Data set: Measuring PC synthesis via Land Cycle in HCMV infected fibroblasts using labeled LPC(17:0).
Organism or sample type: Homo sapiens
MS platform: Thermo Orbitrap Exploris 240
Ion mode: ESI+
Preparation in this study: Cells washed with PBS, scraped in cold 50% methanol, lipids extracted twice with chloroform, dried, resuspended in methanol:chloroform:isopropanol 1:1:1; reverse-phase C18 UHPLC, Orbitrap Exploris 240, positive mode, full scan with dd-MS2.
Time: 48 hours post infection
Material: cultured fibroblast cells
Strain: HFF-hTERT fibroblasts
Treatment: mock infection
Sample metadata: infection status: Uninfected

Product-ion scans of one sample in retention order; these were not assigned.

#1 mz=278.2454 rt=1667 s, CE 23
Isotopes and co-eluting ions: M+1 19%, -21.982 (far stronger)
Mz = 84.9173 intensity = 19
Mz = 98.9424 intensity = 18
Mz = 118.0241 intensity = 21
Mz = 123.9609 intensity = 18
Mz = 133.1245 intensity = 20
Mz = 278.2459 intensity = 100

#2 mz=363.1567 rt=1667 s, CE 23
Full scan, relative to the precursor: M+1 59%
Mz = 57.0446 intensity = 6
Mz = 63.0844 intensity = 5
Mz = 65.9636 intensity = 6
Mz = 167.0413 intensity = 5
Mz = 215.2450 intensity = 6
Mz = 228.9617 intensity = 7
Mz = 298.1429 intensity = 5
Mz = 363.1562 intensity = 100

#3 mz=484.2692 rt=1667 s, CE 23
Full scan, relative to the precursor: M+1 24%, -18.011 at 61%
Mz = 70.0144 intensity = 11
Mz = 88.8708 intensity = 10
Mz = 125.8286 intensity = 9
Mz = 131.8822 intensity = 9
Mz = 133.0860 intensity = 12
Mz = 165.0482 intensity = 9
Mz = 484.2749 intensity = 100

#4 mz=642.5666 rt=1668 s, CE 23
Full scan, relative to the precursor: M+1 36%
Mz = 106.0685 intensity = 63
Mz = 107.8508 intensity = 63
Mz = 191.1067 intensity = 100
Mz = 245.8400 intensity = 67
Mz = 326.9032 intensity = 64

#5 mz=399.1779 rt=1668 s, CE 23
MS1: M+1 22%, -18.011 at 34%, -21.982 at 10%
Mz = 57.0700 intensity = 1
Mz = 109.1001 intensity = 1
Mz = 133.9012 intensity = 1
Mz = 217.0324 intensity = 1
Mz = 343.2814 intensity = 1
Mz = 365.9403 intensity = 1
Mz = 399.1774 intensity = 100

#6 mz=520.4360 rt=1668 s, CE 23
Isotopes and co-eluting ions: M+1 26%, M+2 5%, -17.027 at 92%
Mz = 72.0895 intensity = 100
Mz = 95.1235 intensity = 90
Mz = 97.8949 intensity = 73
Mz = 98.9476 intensity = 98
Mz = 243.0726 intensity = 89
Mz = 273.0253 intensity = 79
Mz = 277.2886 intensity = 75
Mz = 290.8772 intensity = 93
Mz = 498.2583 intensity = 94

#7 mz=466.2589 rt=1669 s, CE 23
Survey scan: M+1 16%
Mz = 88.9785 intensity = 97
Mz = 128.9797 intensity = 86
Mz = 257.9397 intensity = 100
Mz = 292.9400 intensity = 83
Mz = 433.9465 intensity = 94

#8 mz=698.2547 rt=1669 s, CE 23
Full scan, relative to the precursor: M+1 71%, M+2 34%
Mz = 202.0896 intensity = 97
Mz = 228.9651 intensity = 100
Mz = 232.7821 intensity = 50
Mz = 247.9173 intensity = 48
Mz = 295.1031 intensity = 79
Mz = 321.8041 intensity = 51
Mz = 356.0432 intensity = 49
Mz = 369.1223 intensity = 91

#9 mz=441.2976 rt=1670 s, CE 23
Mz = 366.2271 intensity = 2
Mz = 441.2968 intensity = 100

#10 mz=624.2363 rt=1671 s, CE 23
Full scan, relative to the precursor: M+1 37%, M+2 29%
Mz = 101.9618 intensity = 84
Mz = 113.0043 intensity = 77
Mz = 127.8848 intensity = 80
Mz = 153.1330 intensity = 95
Mz = 227.0788 intensity = 78
Mz = 327.7901 intensity = 96
Mz = 402.9589 intensity = 85
Mz = 413.3731 intensity = 85
Mz = 539.5380 intensity = 75
Mz = 619.7236 intensity = 100

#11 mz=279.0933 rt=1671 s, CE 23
Mz = 58.9459 intensity = 5
Mz = 94.9015 intensity = 4
Mz = 100.8570 intensity = 4
Mz = 104.1133 intensity = 5
Mz = 149.0233 intensity = 9
Mz = 206.0325 intensity = 5
Mz = 228.9680 intensity = 6
Mz = 279.0932 intensity = 100

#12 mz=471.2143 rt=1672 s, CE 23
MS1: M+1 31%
Mz = 65.9968 intensity = 6
Mz = 73.9493 intensity = 6
Mz = 202.0895 intensity = 13
Mz = 228.9648 intensity = 9
Mz = 362.0182 intensity = 7
Mz = 372.3437 intensity = 6
Mz = 471.2141 intensity = 100

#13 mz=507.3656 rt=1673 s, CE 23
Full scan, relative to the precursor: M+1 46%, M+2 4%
Mz = 166.0352 intensity = 2
Mz = 202.0896 intensity = 5
Mz = 250.8752 intensity = 2
Mz = 436.3234 intensity = 2
Mz = 446.9759 intensity = 2
Mz = 470.1173 intensity = 3
Mz = 490.3483 intensity = 2
Mz = 507.3650 intensity = 100

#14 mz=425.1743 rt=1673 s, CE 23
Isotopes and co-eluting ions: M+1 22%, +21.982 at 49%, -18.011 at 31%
Mz = 153.0141 intensity = 14
Mz = 191.9486 intensity = 17
Mz = 202.0896 intensity = 30
Mz = 213.8096 intensity = 16
Mz = 248.8131 intensity = 17
Mz = 304.2912 intensity = 18
Mz = 399.8021 intensity = 16
Mz = 425.1749 intensity = 100

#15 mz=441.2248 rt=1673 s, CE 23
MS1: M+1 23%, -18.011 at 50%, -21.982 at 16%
Mz = 60.0005 intensity = 2
Mz = 60.9953 intensity = 2
Mz = 186.9638 intensity = 2
Mz = 271.2617 intensity = 2
Mz = 308.9312 intensity = 2
Mz = 441.2244 intensity = 100

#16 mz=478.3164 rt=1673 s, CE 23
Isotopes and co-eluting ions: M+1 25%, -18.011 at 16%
Mz = 95.0404 intensity = 83
Mz = 170.8711 intensity = 83
Mz = 237.9305 intensity = 85
Mz = 333.9729 intensity = 100

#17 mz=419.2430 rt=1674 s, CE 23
Mz = 65.9020 intensity = 57
Mz = 77.0002 intensity = 60
Mz = 88.1034 intensity = 64
Mz = 171.8136 intensity = 56
Mz = 202.0895 intensity = 100
Mz = 228.9682 intensity = 90

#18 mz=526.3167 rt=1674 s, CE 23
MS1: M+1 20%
Mz = 133.1219 intensity = 81
Mz = 224.1370 intensity = 81
Mz = 233.9161 intensity = 90
Mz = 364.8424 intensity = 85
Mz = 476.3431 intensity = 100
Mz = 523.9036 intensity = 92

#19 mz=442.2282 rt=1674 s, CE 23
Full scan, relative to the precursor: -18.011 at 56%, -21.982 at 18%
Mz = 54.9458 intensity = 5
Mz = 187.0097 intensity = 6
Mz = 203.0173 intensity = 5
Mz = 329.9793 intensity = 5
Mz = 372.0307 intensity = 6
Mz = 400.9329 intensity = 5
Mz = 442.2283 intensity = 100

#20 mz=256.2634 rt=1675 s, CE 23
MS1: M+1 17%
Mz = 256.2633 intensity = 100

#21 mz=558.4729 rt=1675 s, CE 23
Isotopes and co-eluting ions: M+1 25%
Mz = 62.0496 intensity = 73
Mz = 203.8798 intensity = 100
Mz = 227.2139 intensity = 96
Mz = 273.8065 intensity = 94

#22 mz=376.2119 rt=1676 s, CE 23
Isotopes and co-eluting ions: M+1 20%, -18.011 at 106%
Mz = 82.1002 intensity = 39
Mz = 199.1184 intensity = 36
Mz = 228.9675 intensity = 100
Mz = 236.2314 intensity = 39
Mz = 339.1270 intensity = 41
Mz = 376.2145 intensity = 63

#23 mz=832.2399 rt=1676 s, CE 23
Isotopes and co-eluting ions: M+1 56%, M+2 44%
Mz = 221.0852 intensity = 11
Mz = 238.7880 intensity = 8
Mz = 239.0950 intensity = 15
Mz = 281.0512 intensity = 11
Mz = 299.0622 intensity = 20
Mz = 355.0700 intensity = 100
Mz = 415.0363 intensity = 8
Mz = 429.0892 intensity = 13
Mz = 503.1118 intensity = 8
Mz = 654.7534 intensity = 8

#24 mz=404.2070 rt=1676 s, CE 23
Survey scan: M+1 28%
Mz = 51.8091 intensity = 63
Mz = 62.1125 intensity = 64
Mz = 71.3892 intensity = 63
Mz = 81.1319 intensity = 77
Mz = 88.9780 intensity = 100
Mz = 99.2257 intensity = 72
Mz = 102.1517 intensity = 63
Mz = 120.6151 intensity = 66
Mz = 185.7501 intensity = 70
Mz = 228.0989 intensity = 69

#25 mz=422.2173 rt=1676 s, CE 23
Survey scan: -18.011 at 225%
Mz = 124.8911 intensity = 95
Mz = 125.8333 intensity = 89
Mz = 126.9108 intensity = 100
Mz = 185.1077 intensity = 93

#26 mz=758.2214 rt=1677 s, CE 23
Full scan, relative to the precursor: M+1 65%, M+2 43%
Mz = 221.0849 intensity = 13
Mz = 239.0953 intensity = 18
Mz = 281.0512 intensity = 29
Mz = 299.0617 intensity = 100
Mz = 341.0185 intensity = 10
Mz = 355.0701 intensity = 42
Mz = 359.0281 intensity = 29
Mz = 415.0363 intensity = 37
Mz = 429.0889 intensity = 56
Mz = 503.1076 intensity = 55

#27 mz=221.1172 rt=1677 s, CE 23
Mz = 55.1514 intensity = 5
Mz = 57.3587 intensity = 5
Mz = 63.7087 intensity = 5
Mz = 66.9905 intensity = 6
Mz = 86.4825 intensity = 5
Mz = 90.9766 intensity = 12
Mz = 221.1173 intensity = 100

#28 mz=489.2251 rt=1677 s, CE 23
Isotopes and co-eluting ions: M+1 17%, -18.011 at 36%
Mz = 157.8627 intensity = 3
Mz = 226.1650 intensity = 3
Mz = 228.9638 intensity = 4
Mz = 311.2406 intensity = 3
Mz = 489.2256 intensity = 100

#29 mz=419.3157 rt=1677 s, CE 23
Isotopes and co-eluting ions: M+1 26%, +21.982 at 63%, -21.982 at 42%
Mz = 52.7912 intensity = 51
Mz = 73.1563 intensity = 47
Mz = 78.6295 intensity = 52
Mz = 84.1562 intensity = 52
Mz = 97.2888 intensity = 50
Mz = 101.7893 intensity = 57
Mz = 202.0895 intensity = 100
Mz = 228.9594 intensity = 56
Mz = 276.6572 intensity = 47
Mz = 384.1956 intensity = 54

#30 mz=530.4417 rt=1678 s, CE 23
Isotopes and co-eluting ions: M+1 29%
Mz = 73.1053 intensity = 55
Mz = 88.9782 intensity = 55
Mz = 117.1077 intensity = 61
Mz = 159.8283 intensity = 49
Mz = 202.0892 intensity = 100
Mz = 219.8115 intensity = 55
Mz = 251.9333 intensity = 49
Mz = 266.1452 intensity = 60
Mz = 424.2085 intensity = 52

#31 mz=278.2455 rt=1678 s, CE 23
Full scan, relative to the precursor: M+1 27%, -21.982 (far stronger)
Mz = 51.9764 intensity = 43
Mz = 92.9055 intensity = 39
Mz = 171.1636 intensity = 41
Mz = 278.2454 intensity = 100

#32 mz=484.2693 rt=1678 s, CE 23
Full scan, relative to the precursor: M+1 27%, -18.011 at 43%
Mz = 113.9805 intensity = 21
Mz = 119.0253 intensity = 25
Mz = 249.1451 intensity = 21
Mz = 484.2759 intensity = 100

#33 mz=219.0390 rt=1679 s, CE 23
Mz = 90.9529 intensity = 10
Mz = 176.0410 intensity = 11
Mz = 202.0779 intensity = 52
Mz = 219.0385 intensity = 100

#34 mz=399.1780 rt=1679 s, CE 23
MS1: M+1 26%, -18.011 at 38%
Mz = 84.9983 intensity = 1
Mz = 88.9782 intensity = 2
Mz = 99.0873 intensity = 1
Mz = 172.9526 intensity = 1
Mz = 180.9641 intensity = 1
Mz = 202.0776 intensity = 4
Mz = 207.2658 intensity = 1
Mz = 399.1775 intensity = 100

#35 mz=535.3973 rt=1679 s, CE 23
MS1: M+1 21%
Mz = 90.0480 intensity = 13
Mz = 112.9036 intensity = 15
Mz = 112.9482 intensity = 15
Mz = 115.0384 intensity = 14
Mz = 178.1765 intensity = 14
Mz = 202.0778 intensity = 70
Mz = 276.9752 intensity = 14
Mz = 468.3910 intensity = 16
Mz = 526.6248 intensity = 14
Mz = 535.3962 intensity = 100

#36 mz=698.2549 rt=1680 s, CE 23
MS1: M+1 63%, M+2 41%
Mz = 133.1245 intensity = 15
Mz = 141.1600 intensity = 13
Mz = 148.0440 intensity = 15
Mz = 154.8719 intensity = 13
Mz = 202.0777 intensity = 100
Mz = 295.1038 intensity = 16
Mz = 433.4793 intensity = 15
Mz = 470.5100 intensity = 15
Mz = 680.9019 intensity = 15

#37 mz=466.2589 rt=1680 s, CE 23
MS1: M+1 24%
Mz = 62.0070 intensity = 15
Mz = 64.9633 intensity = 15
Mz = 91.9374 intensity = 15
Mz = 93.1189 intensity = 15
Mz = 94.0846 intensity = 15
Mz = 107.0365 intensity = 15
Mz = 128.0089 intensity = 15
Mz = 202.0776 intensity = 100
Mz = 267.7592 intensity = 14
Mz = 443.4286 intensity = 17

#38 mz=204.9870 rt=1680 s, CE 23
Mz = 66.0875 intensity = 11
Mz = 88.9782 intensity = 12
Mz = 125.8403 intensity = 12
Mz = 169.1274 intensity = 12
Mz = 202.0775 intensity = 72
Mz = 203.0805 intensity = 13
Mz = 204.9870 intensity = 100

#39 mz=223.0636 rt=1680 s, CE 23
Mz = 55.0440 intensity = 16
Mz = 174.1359 intensity = 16
Mz = 185.0103 intensity = 14
Mz = 199.0480 intensity = 15
Mz = 202.0776 intensity = 100
Mz = 202.0878 intensity = 14
Mz = 203.9613 intensity = 15
Mz = 223.0633 intensity = 75

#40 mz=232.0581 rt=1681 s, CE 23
Mz = 70.9908 intensity = 10
Mz = 196.8977 intensity = 13
Mz = 202.0775 intensity = 61
Mz = 203.0811 intensity = 15
Mz = 228.9720 intensity = 13
Mz = 232.0584 intensity = 100

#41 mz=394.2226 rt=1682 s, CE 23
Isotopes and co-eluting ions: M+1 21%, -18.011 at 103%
Mz = 134.0749 intensity = 70
Mz = 140.9462 intensity = 64
Mz = 228.9629 intensity = 100

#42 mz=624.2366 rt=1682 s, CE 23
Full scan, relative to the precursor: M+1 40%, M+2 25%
Mz = 68.8826 intensity = 86
Mz = 162.9476 intensity = 79
Mz = 205.8833 intensity = 87
Mz = 207.1462 intensity = 93
Mz = 324.9646 intensity = 100
Mz = 396.7579 intensity = 82

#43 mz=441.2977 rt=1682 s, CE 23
Mz = 237.1452 intensity = 15
Mz = 441.2954 intensity = 100

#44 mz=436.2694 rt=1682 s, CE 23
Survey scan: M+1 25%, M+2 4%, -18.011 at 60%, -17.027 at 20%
Mz = 126.0384 intensity = 44
Mz = 175.1873 intensity = 43
Mz = 202.0896 intensity = 100
Mz = 236.1879 intensity = 41
Mz = 433.2386 intensity = 52

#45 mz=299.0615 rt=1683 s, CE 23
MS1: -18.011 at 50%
Mz = 67.0179 intensity = 75
Mz = 80.0646 intensity = 75
Mz = 172.8047 intensity = 75
Mz = 203.0704 intensity = 100
Mz = 208.9958 intensity = 67
Mz = 225.1271 intensity = 98
Mz = 253.7410 intensity = 65
Mz = 255.8855 intensity = 65
Mz = 292.1165 intensity = 67
Mz = 299.0624 intensity = 99

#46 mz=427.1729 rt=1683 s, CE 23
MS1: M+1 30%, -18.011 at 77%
Mz = 71.9337 intensity = 9
Mz = 93.9041 intensity = 10
Mz = 121.9843 intensity = 12
Mz = 272.7596 intensity = 10
Mz = 315.6966 intensity = 10
Mz = 365.7523 intensity = 10
Mz = 427.1726 intensity = 100

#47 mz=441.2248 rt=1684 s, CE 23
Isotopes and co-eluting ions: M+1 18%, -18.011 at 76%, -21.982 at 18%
Mz = 228.9646 intensity = 4
Mz = 249.1007 intensity = 3
Mz = 441.2245 intensity = 100

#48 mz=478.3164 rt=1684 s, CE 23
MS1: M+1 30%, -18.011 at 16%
Mz = 79.9357 intensity = 76
Mz = 88.9782 intensity = 100
Mz = 197.9646 intensity = 72
Mz = 203.0715 intensity = 72
Mz = 302.7680 intensity = 70

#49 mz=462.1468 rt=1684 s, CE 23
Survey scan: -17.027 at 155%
Mz = 57.0571 intensity = 56
Mz = 97.1336 intensity = 60
Mz = 202.0895 intensity = 100
Mz = 225.1749 intensity = 62
Mz = 228.9703 intensity = 82
Mz = 246.1786 intensity = 62

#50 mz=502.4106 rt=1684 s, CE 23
Mz = 79.9293 intensity = 37
Mz = 103.1042 intensity = 33
Mz = 114.8740 intensity = 37
Mz = 122.0024 intensity = 38
Mz = 135.1323 intensity = 39
Mz = 167.0558 intensity = 38
Mz = 281.0497 intensity = 45
Mz = 299.0616 intensity = 94
Mz = 328.0159 intensity = 55
Mz = 415.0371 intensity = 100

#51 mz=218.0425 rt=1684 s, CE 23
Mz = 50.3360 intensity = 12
Mz = 55.4262 intensity = 14
Mz = 71.1776 intensity = 14
Mz = 89.6925 intensity = 12
Mz = 102.1234 intensity = 12
Mz = 110.4995 intensity = 13
Mz = 164.9514 intensity = 11
Mz = 213.3424 intensity = 13
Mz = 218.0426 intensity = 100

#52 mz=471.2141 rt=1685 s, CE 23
Mz = 53.7325 intensity = 22
Mz = 65.5484 intensity = 21
Mz = 65.8700 intensity = 21
Mz = 67.1926 intensity = 24
Mz = 70.2044 intensity = 23
Mz = 75.6021 intensity = 21
Mz = 155.7265 intensity = 22
Mz = 228.9650 intensity = 28
Mz = 446.9295 intensity = 22
Mz = 471.2129 intensity = 100

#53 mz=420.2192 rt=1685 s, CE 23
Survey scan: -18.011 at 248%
Mz = 94.8826 intensity = 92
Mz = 101.9301 intensity = 94
Mz = 202.2016 intensity = 100
Mz = 218.0973 intensity = 95
Mz = 367.6751 intensity = 100

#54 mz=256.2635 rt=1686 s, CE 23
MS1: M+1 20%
Mz = 256.2633 intensity = 100

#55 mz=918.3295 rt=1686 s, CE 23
Mz = 165.1869 intensity = 39
Mz = 202.0893 intensity = 71
Mz = 227.1608 intensity = 40
Mz = 228.9662 intensity = 100
Mz = 284.9014 intensity = 43
Mz = 497.9024 intensity = 42
Mz = 778.5444 intensity = 50
Mz = 897.9362 intensity = 55

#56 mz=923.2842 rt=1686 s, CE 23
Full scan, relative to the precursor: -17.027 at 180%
Mz = 228.9656 intensity = 17
Mz = 350.3535 intensity = 11
Mz = 382.1438 intensity = 10
Mz = 519.3629 intensity = 10
Mz = 656.8333 intensity = 11
Mz = 923.2831 intensity = 100

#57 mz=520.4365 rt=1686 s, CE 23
Mz = 56.0070 intensity = 49
Mz = 86.8727 intensity = 54
Mz = 140.8942 intensity = 59
Mz = 147.8646 intensity = 54
Mz = 173.8877 intensity = 53
Mz = 202.0894 intensity = 100

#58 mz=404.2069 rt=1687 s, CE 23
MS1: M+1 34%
Mz = 100.8498 intensity = 58
Mz = 146.0997 intensity = 53
Mz = 202.0896 intensity = 100
Mz = 298.0674 intensity = 60
Mz = 302.9614 intensity = 64

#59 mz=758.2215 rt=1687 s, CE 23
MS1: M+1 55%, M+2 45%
Mz = 149.0450 intensity = 13
Mz = 281.0507 intensity = 37
Mz = 295.1037 intensity = 14
Mz = 299.0616 intensity = 100
Mz = 341.0185 intensity = 16
Mz = 355.0696 intensity = 42
Mz = 359.0284 intensity = 35
Mz = 415.0367 intensity = 43
Mz = 429.0880 intensity = 58
Mz = 503.1078 intensity = 54

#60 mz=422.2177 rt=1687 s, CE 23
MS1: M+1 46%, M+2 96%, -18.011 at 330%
Mz = 54.9108 intensity = 39
Mz = 61.0191 intensity = 39
Mz = 62.0628 intensity = 40
Mz = 117.1274 intensity = 40
Mz = 145.8638 intensity = 41
Mz = 202.0894 intensity = 100
Mz = 228.9644 intensity = 52

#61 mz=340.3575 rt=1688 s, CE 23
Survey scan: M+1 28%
Mz = 139.1320 intensity = 13
Mz = 202.0896 intensity = 27
Mz = 230.8417 intensity = 14
Mz = 232.9153 intensity = 17
Mz = 340.3578 intensity = 100

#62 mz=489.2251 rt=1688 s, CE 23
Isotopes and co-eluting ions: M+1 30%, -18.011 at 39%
Mz = 99.9486 intensity = 4
Mz = 180.8663 intensity = 5
Mz = 202.0896 intensity = 10
Mz = 223.8511 intensity = 5
Mz = 449.3171 intensity = 5
Mz = 489.2250 intensity = 100

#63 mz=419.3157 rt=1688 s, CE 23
Mz = 71.9311 intensity = 53
Mz = 88.9782 intensity = 100
Mz = 128.9047 intensity = 59
Mz = 212.8475 intensity = 47

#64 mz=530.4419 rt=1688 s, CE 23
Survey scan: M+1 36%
Mz = 77.9253 intensity = 53
Mz = 200.1369 intensity = 57
Mz = 202.0896 intensity = 100
Mz = 228.9689 intensity = 81
Mz = 270.8573 intensity = 57
Mz = 289.2550 intensity = 58
Mz = 363.3494 intensity = 51
Mz = 486.6776 intensity = 53
Mz = 511.6616 intensity = 54
Mz = 517.7944 intensity = 68

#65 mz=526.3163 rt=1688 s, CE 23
Mz = 56.6903 intensity = 86
Mz = 61.8235 intensity = 91
Mz = 63.3315 intensity = 82
Mz = 73.8723 intensity = 90
Mz = 76.1721 intensity = 98
Mz = 90.2931 intensity = 81
Mz = 145.2664 intensity = 100
Mz = 269.2691 intensity = 81
Mz = 305.4609 intensity = 87
Mz = 418.6923 intensity = 85

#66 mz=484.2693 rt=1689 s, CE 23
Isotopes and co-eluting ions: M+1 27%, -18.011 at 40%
Mz = 65.0817 intensity = 34
Mz = 101.9992 intensity = 36
Mz = 113.0064 intensity = 27
Mz = 134.1569 intensity = 33
Mz = 187.8144 intensity = 35
Mz = 228.9699 intensity = 37
Mz = 349.7976 intensity = 31
Mz = 484.2749 intensity = 100

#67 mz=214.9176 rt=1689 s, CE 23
Mz = 53.9337 intensity = 39
Mz = 214.9169 intensity = 100

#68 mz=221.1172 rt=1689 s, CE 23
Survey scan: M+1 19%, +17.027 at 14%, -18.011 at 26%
Mz = 90.9768 intensity = 26
Mz = 202.0895 intensity = 13
Mz = 221.1173 intensity = 100

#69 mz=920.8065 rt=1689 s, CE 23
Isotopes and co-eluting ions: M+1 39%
Mz = 212.1522 intensity = 82
Mz = 240.2265 intensity = 80
Mz = 380.3513 intensity = 100
Mz = 490.2415 intensity = 97
Mz = 576.8831 intensity = 87
Mz = 617.6539 intensity = 77
Mz = 660.7629 intensity = 94
Mz = 686.5980 intensity = 87
Mz = 874.4472 intensity = 90

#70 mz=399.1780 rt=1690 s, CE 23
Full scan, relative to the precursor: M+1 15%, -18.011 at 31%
Mz = 228.8699 intensity = 2
Mz = 250.8963 intensity = 2
Mz = 316.3839 intensity = 1
Mz = 382.8517 intensity = 2
Mz = 399.1775 intensity = 100

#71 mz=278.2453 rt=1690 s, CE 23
Mz = 53.3833 intensity = 80
Mz = 72.7296 intensity = 94
Mz = 90.4485 intensity = 81
Mz = 91.8256 intensity = 100
Mz = 136.2760 intensity = 79
Mz = 154.6988 intensity = 81
Mz = 177.0269 intensity = 84
Mz = 248.0904 intensity = 100

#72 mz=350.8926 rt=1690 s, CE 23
Mz = 74.0977 intensity = 87
Mz = 91.0718 intensity = 76
Mz = 94.9232 intensity = 78
Mz = 111.0105 intensity = 81
Mz = 144.0300 intensity = 77
Mz = 191.9933 intensity = 78
Mz = 225.0605 intensity = 83
Mz = 251.7189 intensity = 100
Mz = 263.2596 intensity = 89
Mz = 335.7740 intensity = 84

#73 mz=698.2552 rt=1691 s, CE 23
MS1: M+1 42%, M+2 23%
Mz = 84.9267 intensity = 80
Mz = 228.9680 intensity = 100
Mz = 369.1223 intensity = 98
Mz = 450.1882 intensity = 83

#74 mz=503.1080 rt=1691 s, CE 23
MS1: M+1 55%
Mz = 57.9752 intensity = 30
Mz = 149.0450 intensity = 50
Mz = 167.0558 intensity = 34
Mz = 228.9701 intensity = 29
Mz = 281.0511 intensity = 37
Mz = 299.0621 intensity = 100
Mz = 415.0369 intensity = 64
Mz = 475.4964 intensity = 28
Mz = 481.6659 intensity = 31
Mz = 503.1034 intensity = 36

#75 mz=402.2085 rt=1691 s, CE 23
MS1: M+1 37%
Mz = 202.0894 intensity = 100
Mz = 228.9635 intensity = 62
Mz = 231.9502 intensity = 56
Mz = 322.0186 intensity = 49

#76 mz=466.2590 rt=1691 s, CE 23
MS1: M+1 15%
Mz = 138.0629 intensity = 100
Mz = 145.1888 intensity = 83
Mz = 258.0621 intensity = 96
Mz = 347.8733 intensity = 91
Mz = 391.0640 intensity = 95
Mz = 423.0122 intensity = 79
Mz = 438.4540 intensity = 79

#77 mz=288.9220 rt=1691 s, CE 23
Mz = 98.0527 intensity = 100
Mz = 124.0912 intensity = 91
Mz = 142.1292 intensity = 100
Mz = 228.0889 intensity = 94
Mz = 238.0178 intensity = 97

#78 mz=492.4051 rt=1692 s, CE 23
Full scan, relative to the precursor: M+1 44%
Mz = 54.9170 intensity = 81
Mz = 222.0828 intensity = 92
Mz = 382.4192 intensity = 100
Mz = 442.8120 intensity = 90

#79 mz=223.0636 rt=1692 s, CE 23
Mz = 66.0609 intensity = 18
Mz = 100.8508 intensity = 16
Mz = 124.9284 intensity = 19
Mz = 223.0634 intensity = 100

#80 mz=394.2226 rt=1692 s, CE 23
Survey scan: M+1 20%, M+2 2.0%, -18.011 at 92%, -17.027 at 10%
Mz = 62.8866 intensity = 65
Mz = 88.9781 intensity = 100
Mz = 113.0561 intensity = 72
Mz = 179.8499 intensity = 64
Mz = 211.0927 intensity = 81
Mz = 225.9496 intensity = 62
Mz = 228.9625 intensity = 79
Mz = 258.7715 intensity = 70
Mz = 263.0493 intensity = 86

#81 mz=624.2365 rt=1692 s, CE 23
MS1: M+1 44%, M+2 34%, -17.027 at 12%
Mz = 93.1083 intensity = 90
Mz = 148.1566 intensity = 100
Mz = 164.8898 intensity = 86
Mz = 246.8161 intensity = 96
Mz = 319.7789 intensity = 80
Mz = 372.8955 intensity = 97
Mz = 466.8597 intensity = 88

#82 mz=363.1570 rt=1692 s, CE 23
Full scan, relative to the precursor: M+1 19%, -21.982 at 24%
Mz = 106.9799 intensity = 15
Mz = 123.0587 intensity = 13
Mz = 155.8029 intensity = 18
Mz = 228.9634 intensity = 22
Mz = 233.0545 intensity = 31
Mz = 363.1568 intensity = 100

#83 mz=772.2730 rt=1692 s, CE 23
Mz = 84.9921 intensity = 82
Mz = 229.3529 intensity = 100
Mz = 589.0165 intensity = 81

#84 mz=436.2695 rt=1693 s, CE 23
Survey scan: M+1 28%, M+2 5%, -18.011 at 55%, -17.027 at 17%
Mz = 61.0547 intensity = 85
Mz = 108.0656 intensity = 61
Mz = 146.1247 intensity = 62
Mz = 173.1079 intensity = 56
Mz = 228.9686 intensity = 100
Mz = 239.0331 intensity = 60
Mz = 293.2207 intensity = 62
Mz = 326.8851 intensity = 60

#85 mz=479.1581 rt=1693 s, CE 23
Mz = 61.8921 intensity = 94
Mz = 269.3181 intensity = 87
Mz = 270.9172 intensity = 91
Mz = 295.2477 intensity = 80
Mz = 415.2321 intensity = 100

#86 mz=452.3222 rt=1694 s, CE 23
Mz = 51.2464 intensity = 22
Mz = 57.3748 intensity = 19
Mz = 62.2771 intensity = 20
Mz = 66.1993 intensity = 25
Mz = 74.6969 intensity = 20
Mz = 96.2241 intensity = 22
Mz = 130.8978 intensity = 19
Mz = 202.0779 intensity = 100
Mz = 214.3147 intensity = 22
Mz = 355.6363 intensity = 20

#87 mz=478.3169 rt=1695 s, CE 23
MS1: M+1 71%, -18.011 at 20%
Mz = 125.0198 intensity = 21
Mz = 127.9757 intensity = 21
Mz = 202.0779 intensity = 100
Mz = 203.0807 intensity = 23
Mz = 287.9785 intensity = 19
Mz = 334.9062 intensity = 19
Mz = 348.3142 intensity = 18

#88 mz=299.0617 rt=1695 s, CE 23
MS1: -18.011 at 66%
Mz = 74.9649 intensity = 18
Mz = 115.0518 intensity = 14
Mz = 127.0374 intensity = 18
Mz = 202.0776 intensity = 100
Mz = 225.1275 intensity = 19
Mz = 261.7149 intensity = 17

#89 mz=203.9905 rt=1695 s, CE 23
Mz = 94.9703 intensity = 15
Mz = 163.1208 intensity = 19
Mz = 202.0779 intensity = 97
Mz = 203.9905 intensity = 100

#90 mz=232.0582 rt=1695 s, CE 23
Mz = 55.9597 intensity = 10
Mz = 202.0776 intensity = 63
Mz = 202.2432 intensity = 11
Mz = 220.7782 intensity = 12
Mz = 223.0351 intensity = 12
Mz = 232.0580 intensity = 100

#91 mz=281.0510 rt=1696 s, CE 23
Mz = 52.0110 intensity = 12
Mz = 74.0527 intensity = 15
Mz = 84.9239 intensity = 13
Mz = 196.0306 intensity = 15
Mz = 202.0776 intensity = 100
Mz = 209.1456 intensity = 14
Mz = 281.0515 intensity = 42

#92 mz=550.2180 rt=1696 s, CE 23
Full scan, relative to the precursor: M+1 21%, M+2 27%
Mz = 136.1766 intensity = 20
Mz = 202.0777 intensity = 100
Mz = 221.7947 intensity = 15
Mz = 228.9676 intensity = 24
Mz = 313.9764 intensity = 18
Mz = 399.2877 intensity = 18

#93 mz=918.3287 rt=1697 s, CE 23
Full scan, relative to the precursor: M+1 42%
Mz = 202.0781 intensity = 100
Mz = 447.9514 intensity = 27
Mz = 503.1192 intensity = 32
Mz = 622.1978 intensity = 25
Mz = 670.3045 intensity = 26
Mz = 793.3024 intensity = 27

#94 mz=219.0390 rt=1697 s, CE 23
Mz = 61.9473 intensity = 11
Mz = 86.0734 intensity = 11
Mz = 87.9032 intensity = 12
Mz = 108.0503 intensity = 13
Mz = 111.0249 intensity = 11
Mz = 177.0919 intensity = 10
Mz = 202.0782 intensity = 62
Mz = 219.0385 intensity = 100

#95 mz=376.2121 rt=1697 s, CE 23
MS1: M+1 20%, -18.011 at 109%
Mz = 70.0572 intensity = 60
Mz = 88.9781 intensity = 70
Mz = 115.9630 intensity = 64
Mz = 191.0101 intensity = 64
Mz = 217.7464 intensity = 71
Mz = 228.9592 intensity = 75
Mz = 228.9716 intensity = 100
Mz = 269.3214 intensity = 66

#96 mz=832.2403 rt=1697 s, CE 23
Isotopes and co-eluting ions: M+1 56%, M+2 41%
Mz = 221.0841 intensity = 14
Mz = 239.0954 intensity = 7
Mz = 281.0512 intensity = 16
Mz = 299.0619 intensity = 19
Mz = 341.0174 intensity = 11
Mz = 355.0704 intensity = 100
Mz = 415.0376 intensity = 12
Mz = 429.0896 intensity = 14
Mz = 732.8043 intensity = 9
Mz = 832.2348 intensity = 8

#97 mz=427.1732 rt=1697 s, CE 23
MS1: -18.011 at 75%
Mz = 54.9818 intensity = 17
Mz = 60.9017 intensity = 23
Mz = 203.9846 intensity = 22
Mz = 427.1721 intensity = 100

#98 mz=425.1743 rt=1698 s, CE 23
Mz = 70.9444 intensity = 21
Mz = 124.8422 intensity = 22
Mz = 224.9912 intensity = 22
Mz = 228.9668 intensity = 23
Mz = 246.1925 intensity = 21
Mz = 425.1735 intensity = 100

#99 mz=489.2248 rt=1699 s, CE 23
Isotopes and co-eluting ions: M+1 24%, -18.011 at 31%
Mz = 95.0453 intensity = 7
Mz = 166.0782 intensity = 7
Mz = 169.0024 intensity = 6
Mz = 233.1626 intensity = 6
Mz = 290.6952 intensity = 6
Mz = 489.2248 intensity = 100

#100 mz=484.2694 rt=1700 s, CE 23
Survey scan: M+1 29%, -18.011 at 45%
Mz = 82.9582 intensity = 43
Mz = 156.0490 intensity = 44
Mz = 190.9652 intensity = 41
Mz = 228.9703 intensity = 43
Mz = 464.5341 intensity = 43
Mz = 484.2744 intensity = 100
